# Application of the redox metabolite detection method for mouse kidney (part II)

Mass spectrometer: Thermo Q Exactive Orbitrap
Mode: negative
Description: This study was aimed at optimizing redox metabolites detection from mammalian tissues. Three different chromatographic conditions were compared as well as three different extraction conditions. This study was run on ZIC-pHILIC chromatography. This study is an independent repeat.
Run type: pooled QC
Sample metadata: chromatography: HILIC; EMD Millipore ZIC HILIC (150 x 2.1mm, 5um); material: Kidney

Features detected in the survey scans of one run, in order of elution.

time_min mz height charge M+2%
8.22 437.026 2.4e5 1 -
8.22 546.958 1.7e5 1 5
8.22 102.056 1.5e5 - -
8.22 317.032 1.2e5 - -
8.22 249.150 1.1e5 - -
8.22 318.064 8.9e4 - -
8.22 496.992 8.4e4 - -
8.22 367.015 7.9e4 - -
8.24 112.988 1.9e5 - -
8.24 216.993 1.6e5 - -
8.24 144.111 7.9e4 - -
8.26 324.099 4.7e5 - -
8.26 273.109 2.0e5 - -
8.26 274.130 2.0e5 - -
8.26 348.124 8.9e4 - -
8.26 484.994 8.7e4 - -
8.26 158.994 8.1e4 - -
8.26 145.051 7.8e4 - -
8.28 353.090 4.4e5 1 -
8.29 144.007 7.9e5 - -
8.29 123.902 3.9e5 - -
8.29 145.009 3.8e5 - -
8.29 88.040 3.7e5 - -
8.29 372.124 3.1e5 - -
8.29 134.047 2.6e5 - -
8.29 380.089 2.0e5 - -
8.29 309.916 1.6e5 - -
8.29 222.992 1.6e5 - -
8.29 594.063 1.4e5 1 -
8.29 312.168 1.3e5 - -
8.29 307.031 1.0e5 - -
8.29 136.863 7.8e4 - -
8.29 380.101 7.8e4 - -
8.31 381.085 7.2e5 1 5
8.31 161.009 6.5e5 - -
8.31 111.009 4.7e5 - -
8.31 88.004 3.8e5 - -
8.31 145.021 3.1e5 - -
8.31 160.025 2.5e5 - -
8.31 87.045 1.8e5 - -
